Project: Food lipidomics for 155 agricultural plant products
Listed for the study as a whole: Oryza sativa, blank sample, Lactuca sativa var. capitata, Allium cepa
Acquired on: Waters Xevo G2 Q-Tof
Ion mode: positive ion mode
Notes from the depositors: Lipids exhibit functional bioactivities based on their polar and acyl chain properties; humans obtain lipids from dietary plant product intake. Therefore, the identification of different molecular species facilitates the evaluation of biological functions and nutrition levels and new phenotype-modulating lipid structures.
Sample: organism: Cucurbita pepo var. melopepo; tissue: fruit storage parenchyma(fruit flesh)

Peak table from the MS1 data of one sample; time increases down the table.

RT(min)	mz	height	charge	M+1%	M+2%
0.05	391.283	8.2e2	-	-	-
0.09	157.088	6.7e2	-	-	-
0.09	134.121	4.7e2	-	-	-
0.12	149.024	5.6e2	-	-	-
0.12	190.957	1.2e3	-	-	-
0.12	134.119	4.6e2	-	-	-
0.16	157.089	6.7e2	-	-	-
0.17	139.051	1.2e3	-	-	-
0.17	234.054	5.0e2	-	-	-
0.19	228.197	1.0e3	-	-	-
0.20	197.001	6.8e2	-	-	-
0.21	149.026	7.8e2	-	-	-
0.24	251.188	1.4e3	-	-	-
0.24	167.087	1.0e3	-	-	-
0.28	157.083	1.7e3	-	-	-
0.28	135.102	1.2e3	-	-	-
0.28	175.120	1.1e3	-	-	-
0.28	183.100	8.8e2	-	-	-
0.28	235.178	4.9e2	-	-	-
0.31	294.159	1.4e3	-	-	-
0.31	266.125	1.2e3	-	-	-
0.31	155.108	1.1e3	-	-	-
0.31	276.146	1.0e3	-	-	-
0.31	133.062	9.2e2	-	-	-
0.31	107.050	8.9e2	-	-	-
0.31	165.054	8.1e2	-	-	-
0.31	117.092	8.1e2	-	-	-
0.31	152.070	5.9e2	-	-	-
0.31	167.108	5.8e2	-	-	-
0.31	169.087	4.5e2	-	-	-
0.34	267.146	1.2e3	-	-	-
0.34	189.129	8.6e2	-	-	-
0.34	109.101	5.8e2	-	-	-
0.36	227.162	1.6e3	-	-	-
0.36	212.169	1.5e3	-	-	-
0.36	163.135	8.3e2	-	-	-
0.36	279.166	7.2e2	-	-	-
0.36	149.095	6.5e2	-	-	-
0.36	391.282	6.3e2	-	-	-
0.36	241.144	5.2e2	-	-	-
0.36	199.171	5.1e2	-	-	-
0.37	216.197	1.2e3	-	-	-
0.37	239.161	5.8e2	-	-	-
0.37	107.072	5.5e2	-	-	-
0.37	181.117	5.1e2	-	-	-
0.39	200.164	1.7e3	-	-	-
0.39	135.116	6.7e2	-	-	-
0.39	183.142	6.5e2	-	-	-
0.39	227.198	6.1e2	-	-	-
0.40	163.076	1.1e3	-	-	-
0.40	241.204	8.1e2	-	-	-
0.40	279.189	4.5e2	-	-	-
0.41	195.142	9.9e2	-	-	-
0.41	346.258	7.4e2	-	-	-
0.41	214.091	7.2e2	-	-	-
0.41	237.185	6.3e2	-	-	-
0.41	205.085	5.1e2	-	-	-
0.43	212.172	9.2e2	-	-	-
0.43	219.174	6.4e2	-	-	-
0.44	296.220	1.5e3	-	-	-
0.44	271.228	7.3e2	-	-	-
0.44	239.129	4.7e2	-	-	-
0.45	296.226	1.2e3	-	-	-
0.45	267.154	1.1e3	1	23	-
0.45	149.022	7.7e2	-	-	-
0.45	268.185	6.8e2	-	-	-
0.45	275.199	6.2e2	-	-	-
0.47	235.172	9.4e2	-	-	-
0.47	283.149	6.1e2	-	-	-
0.48	266.152	1.1e3	-	-	-
0.48	199.135	5.7e2	-	-	-
0.48	271.240	4.8e2	-	-	-
0.50	177.052	1.2e3	-	-	-
0.50	251.183	1.2e3	-	-	-
0.52	149.025	8.9e2	-	-	-
0.52	141.092	5.1e2	-	-	-
0.53	134.117	7.0e2	-	-	-
0.53	181.123	6.3e2	-	-	-
0.54	129.101	1.0e3	-	-	-
0.54	242.213	5.4e2	-	-	-
0.56	139.051	1.6e3	-	-	-
0.56	155.973	5.5e2	-	-	-
0.57	117.095	4.8e2	-	-	-
0.59	254.211	7.2e2	-	-	-
0.61	269.175	6.7e2	-	-	-
0.61	139.046	1.6e3	-	-	-
0.61	270.208	1.1e3	-	-	-
0.61	275.208	6.4e2	-	-	-
0.62	267.145	6.1e2	-	-	-
0.63	327.005	5.4e2	-	-	-
0.63	135.102	5.4e2	-	-	-
0.63	215.026	4.5e2	-	-	-
0.65	163.134	5.0e2	-	-	-
0.66	267.138	1.1e3	-	-	-
0.67	241.205	7.5e2	-	-	-
0.67	225.152	5.0e2	-	-	-
0.67	197.000	4.5e2	-	-	-
0.68	225.196	4.9e2	-	-	-
0.69	190.959	1.6e3	-	-	-
0.69	269.203	1.7e3	-	-	-
0.69	279.158	8.5e2	-	-	-
0.70	134.119	4.7e2	-	-	-
0.72	256.229	1.5e3	-	-	-
0.72	275.200	7.8e2	-	-	-
0.72	195.122	6.6e2	-	-	-
0.72	334.292	4.6e2	-	-	-
0.75	288.287	1.3e3	1	23	-
0.75	251.185	1.0e3	-	-	-
0.75	279.149	6.1e2	-	-	-
0.75	172.171	7.7e2	-	-	-
0.75	313.229	7.5e2	-	-	-
0.77	228.197	1.9e3	-	-	-
0.77	335.218	7.7e2	-	-	-
0.77	317.178	5.5e2	-	-	-
0.78	129.129	5.4e2	-	-	-
0.78	314.260	5.2e2	-	-	-
0.78	227.062	5.0e2	-	-	-
0.79	313.240	8.1e2	-	-	-
0.79	114.091	6.3e2	-	-	-
0.81	211.169	5.7e2	-	-	-
0.81	275.197	5.5e2	-	-	-
0.81	277.212	5.5e2	-	-	-
0.82	155.975	6.8e2	-	-	-
0.82	295.186	4.8e2	-	-	-
0.83	267.184	1.6e3	-	-	-
0.83	107.071	7.6e2	-	-	-
0.84	129.126	7.9e2	-	-	-
0.84	268.187	7.3e2	-	-	-
0.84	227.067	5.7e2	-	-	-
0.84	139.049	1.2e3	-	-	-
0.84	288.286	1.1e3	1	23	-
0.84	279.162	5.9e2	-	-	-
0.85	228.194	1.7e3	-	-	-
0.85	267.144	8.4e2	-	-	-
0.86	267.188	1.4e3	-	-	-
0.86	391.280	7.8e2	-	-	-
0.89	197.005	5.0e2	-	-	-
0.92	199.169	6.4e2	-	-	-
0.92	251.188	8.4e2	-	-	-
0.92	237.163	5.1e2	-	-	-
0.93	235.178	7.2e2	-	-	-
0.94	190.958	1.6e3	-	-	-
0.94	171.149	1.5e3	-	-	-
0.95	391.278	4.8e2	-	-	-
0.95	114.091	4.8e2	-	-	-
0.97	139.050	1.6e3	-	-	-
0.97	296.253	7.6e2	-	-	-
0.98	314.278	8.6e2	-	-	-
0.99	188.958	1.5e3	-	-	-
0.99	360.306	9.2e2	-	-	-
1.00	391.296	5.1e2	-	-	-
1.00	135.103	5.0e2	-	-	-
1.01	171.130	6.4e2	-	-	-
1.03	315.267	4.9e2	-	-	-
1.05	193.143	7.5e2	-	-	-
1.05	391.285	6.5e2	-	-	-
1.06	199.172	6.6e2	-	-	-
1.06	267.147	8.4e2	-	-	-
1.07	129.104	7.3e2	-	-	-
1.07	134.121	5.4e2	-	-	-
1.09	251.185	1.1e3	-	-	-
1.10	279.145	9.1e2	-	-	-
1.11	237.163	5.2e2	-	-	-
1.11	163.133	5.1e2	-	-	-
1.11	177.055	5.0e2	-	-	-
1.13	144.980	1.8e3	-	-	-
1.13	157.084	8.0e2	-	-	-
1.13	213.180	5.2e2	-	-	-
1.14	228.198	1.5e3	-	-	-
1.14	448.327	6.7e2	-	-	-
1.14	117.093	5.9e2	-	-	-
1.14	157.134	6.5e2	-	-	-
1.16	241.207	1.2e3	-	-	-
1.16	135.105	4.9e2	-	-	-
1.17	275.201	1.4e3	-	-	-
1.17	171.131	7.7e2	-	-	-
1.17	193.154	5.7e2	-	-	-
1.18	279.155	1.2e3	-	-	-
1.19	129.102	8.1e2	-	-	-
1.19	315.200	5.4e2	-	-	-
1.20	308.223	1.1e3	-	-	-
1.20	134.119	1.1e3	-	-	-
1.20	219.173	8.9e2	-	-	-
1.20	315.192	5.7e2	-	-	-
1.21	190.959	1.4e3	-	-	-
1.22	418.313	1.3e3	-	-	-
1.22	448.328	1.0e3	1	32	-
1.22	317.214	1.0e3	-	-	-
1.23	296.230	4.8e2	-	-	-
1.26	194.118	6.2e2	-	-	-
1.30	251.182	1.2e3	-	-	-
1.30	391.279	6.7e2	-	-	-
1.32	235.180	7.3e2	-	-	-
1.35	404.171	8.7e2	-	-	-
1.35	484.316	8.2e2	-	-	-
1.35	135.105	4.9e2	-	-	-
1.37	406.164	6.9e2	-	-	-
1.43	340.282	1.9e3	-	-	-
1.44	171.145	1.2e3	-	-	-
1.44	179.066	6.7e2	-	-	-
1.46	247.225	1.6e3	-	-	-
1.46	317.290	1.6e3	-	-	-
1.46	139.046	1.6e3	-	-	-
1.46	251.187	1.1e3	-	-	-
1.46	353.263	5.9e2	-	-	-
1.48	354.302	6.7e2	-	-	-
1.50	368.316	1.8e3	1	30	-
1.51	350.307	6.4e2	-	-	-
1.53	353.269	1.6e3	-	-	-
1.53	170.134	1.4e3	-	-	-
1.53	295.230	9.8e2	-	-	-
1.53	135.103	5.4e2	-	-	-
1.53	193.157	5.3e2	-	-	-
1.56	383.285	9.9e2	-	-	-
1.57	310.234	7.9e2	-	-	-
1.58	696.416	9.1e2	-	-	-
1.58	235.180	6.1e2	-	-	-
1.59	423.313	1.6e3	-	-	-
1.59	300.292	1.5e3	-	-	-
1.59	391.286	4.9e2	-	-	-
1.59	117.095	4.9e2	-	-	-
1.59	282.275	8.4e2	-	-	-
1.59	367.342	8.3e2	-	-	-
1.59	371.315	5.5e2	-	-	-
1.60	366.338	1.9e3	-	-	-
1.60	298.273	9.2e2	-	-	-
1.62	383.269	6.4e2	-	-	-
1.62	472.288	4.8e2	-	-	-
1.63	606.246	9.4e2	-	-	-
1.63	553.278	5.5e2	-	-	-
1.65	353.270	1.6e3	-	-	-
1.65	119.092	1.2e3	-	-	-
1.65	261.233	1.2e3	-	-	-
1.66	155.971	6.1e2	-	-	-
1.68	403.231	8.3e2	-	-	-
1.68	287.221	4.6e2	-	-	-
1.72	127.112	5.3e2	-	-	-
1.72	182.191	5.1e2	-	-	-
1.74	405.262	1.6e3	1	32	-
1.74	472.323	1.3e3	-	-	-
1.74	146.982	6.8e2	-	-	-
1.74	193.147	6.7e2	-	-	-
1.76	267.147	1.6e3	-	-	-
1.76	171.150	1.4e3	-	-	-
1.76	340.395	8.8e2	-	-	-
1.76	447.297	6.9e2	-	-	-
1.76	318.301	6.5e2	-	-	-
1.78	228.197	1.6e3	-	-	-
1.78	199.171	1.3e3	-	-	-
1.78	672.414	8.9e2	-	-	-
1.78	241.202	7.2e2	-	-	-
1.80	544.351	5.9e2	-	-	-
1.80	135.105	5.7e2	-	-	-
1.82	360.230	1.7e3	-	-	-
1.82	380.331	1.1e3	-	-	-
1.82	214.179	5.4e2	-	-	-
1.83	305.250	7.1e2	-	-	-
1.83	391.278	5.9e2	-	-	-
1.83	226.180	5.3e2	-	-	-
1.83	275.254	4.9e2	-	-	-
1.84	149.930	1.8e3	-	-	-
1.84	391.286	6.4e2	-	-	-
1.84	468.386	5.1e2	-	-	-
1.86	139.052	1.7e3	-	-	-
1.86	119.090	1.5e3	-	-	-
1.86	547.353	1.5e3	-	-	-
1.86	693.345	1.2e3	-	-	-
1.86	603.397	6.5e2	-	-	-
1.86	544.317	5.7e2	-	-	-
1.86	117.094	4.8e2	-	-	-
1.89	506.340	8.6e2	-	-	-
1.89	251.188	8.3e2	-	-	-
1.89	207.163	4.7e2	-	-	-
1.89	313.273	4.7e2	-	-	-
1.91	279.162	8.6e2	-	-	-
1.91	285.241	7.7e2	-	-	-
1.91	524.353	5.5e2	-	-	-
1.92	151.099	4.9e2	-	-	-
1.93	139.050	1.7e3	-	-	-
1.93	269.250	1.0e3	-	-	-
1.95	134.119	6.6e2	-	-	-
1.95	543.364	5.9e2	-	-	-
1.95	504.316	5.1e2	-	-	-
1.95	542.368	1.8e3	-	-	-
1.95	298.272	1.0e3	-	-	-
1.95	171.154	9.1e2	-	-	-
1.95	380.337	6.6e2	-	-	-
1.95	455.294	5.6e2	-	-	-
1.95	255.232	5.4e2	-	-	-
1.95	163.135	5.3e2	-	-	-
1.95	175.149	4.8e2	-	-	-
1.95	207.156	4.5e2	-	-	-
1.97	190.959	1.5e3	-	-	-
1.99	279.158	1.1e3	-	-	-
1.99	426.298	8.4e2	-	-	-
1.99	319.283	5.2e2	-	-	-
2.01	481.256	1.5e3	-	-	-
2.01	121.126	5.7e2	-	-	-
2.01	408.278	4.9e2	-	-	-
2.04	384.308	1.9e3	1	24	-
2.04	712.533	7.2e2	-	-	-
2.04	103.957	6.6e2	-	-	-
2.07	389.268	1.0e3	-	-	-
2.07	275.259	8.9e2	-	-	-
2.11	144.983	1.8e3	-	-	-
2.11	107.074	5.0e2	-	-	-
2.13	312.361	1.2e3	-	-	-
2.13	227.205	1.1e3	-	-	-
2.14	337.331	1.7e3	-	-	-
2.14	590.370	1.3e3	-	-	-
2.14	119.093	6.2e2	-	-	-
2.14	269.246	5.8e2	-	-	-
2.20	365.266	4.5e2	-	-	-
2.22	512.356	8.4e2	-	-	-
2.22	374.303	6.9e2	-	-	-
2.22	441.338	6.6e2	-	-	-
2.25	188.950	7.9e2	-	-	-
2.25	235.180	6.6e2	-	-	-
2.28	179.071	1.5e3	-	-	-
2.28	241.200	7.8e2	-	-	-
2.31	420.334	1.2e3	-	-	-
2.34	265.247	1.3e3	-	-	-
2.34	504.320	6.5e2	-	-	-
2.34	425.346	5.9e2	-	-	-
2.38	170.130	1.8e3	-	-	-
2.41	462.343	1.4e3	-	-	-
2.43	132.103	1.8e3	-	-	-
2.43	467.301	1.1e3	-	-	-
2.45	271.271	8.4e2	-	-	-
2.45	483.329	7.7e2	-	-	-
2.45	428.344	5.5e2	-	-	-
2.48	688.488	6.9e2	-	-	-
2.48	712.493	4.6e2	-	-	-
2.50	267.146	1.5e3	-	-	-
2.50	283.265	9.6e2	-	-	-
2.50	380.307	9.5e2	-	-	-
2.50	380.328	8.7e2	-	-	-
2.51	171.149	1.3e3	-	-	-
2.51	119.092	8.1e2	-	-	-
2.52	251.186	1.2e3	-	-	-
2.53	279.159	7.4e2	-	-	-
2.55	336.292	4.8e2	-	-	-
2.58	303.286	6.8e2	-	-	-
2.58	425.330	6.2e2	-	-	-
2.58	690.498	6.0e2	1	41	-
2.61	121.125	5.5e2	-	-	-
2.63	271.276	1.3e3	-	-	-
2.64	272.274	8.1e2	-	-	-
2.64	149.019	7.5e2	-	-	-
2.65	543.344	1.5e3	1	45	-
2.65	283.260	1.0e3	-	-	-
2.65	422.298	9.8e2	-	-	-
2.65	583.411	8.3e2	-	-	-
2.65	193.144	6.2e2	-	-	-
2.65	351.287	5.1e2	-	-	-
2.66	395.256	1.6e3	-	-	-
2.66	339.289	1.5e3	-	-	-
2.66	358.308	1.2e3	-	-	-
2.67	423.311	1.0e3	-	-	-
2.67	157.083	5.4e2	-	-	-
2.67	265.257	4.5e2	-	-	-
2.68	114.092	8.2e2	-	-	-
2.68	688.468	6.7e2	-	-	-
2.68	363.309	6.2e2	-	-	-
2.68	567.395	4.9e2	-	-	-
2.69	270.280	8.8e2	-	-	-
2.69	241.204	8.2e2	-	-	-
2.69	166.959	4.8e2	-	-	-
2.69	416.311	7.9e2	-	-	-
2.69	338.338	7.4e2	-	-	-
2.69	593.251	6.9e2	-	-	-
2.69	312.362	5.6e2	-	-	-
2.70	117.091	4.8e2	-	-	-
2.71	607.293	1.9e3	-	-	-
2.71	199.172	9.3e2	-	-	-
2.71	356.313	5.1e2	-	-	-
2.72	470.319	9.5e2	-	-	-
2.72	291.194	8.8e2	-	-	-
2.72	127.113	5.4e2	-	-	-
2.73	271.273	1.1e3	-	-	-
2.73	598.421	1.1e3	-	-	-
2.73	688.490	8.7e2	-	-	-
2.73	566.391	7.7e2	-	-	-
2.73	179.070	6.3e2	-	-	-
2.73	714.509	5.3e2	-	-	-
2.73	689.505	5.1e2	-	-	-
2.74	303.228	1.8e3	-	-	-
2.74	394.216	1.4e3	-	-	-
2.74	599.436	1.4e3	-	-	-
2.74	485.285	1.1e3	-	-	-
2.74	387.148	7.8e2	-	-	-
2.74	690.501	1.1e3	-	-	-
2.74	256.230	1.1e3	-	-	-
2.74	593.270	7.9e2	-	-	-
2.74	430.327	7.7e2	-	-	-
2.74	379.215	6.6e2	-	-	-
2.74	427.341	5.3e2	-	-	-
2.74	363.254	4.6e2	-	-	-
2.75	267.149	1.3e3	-	-	-
2.75	211.174	9.7e2	-	-	-
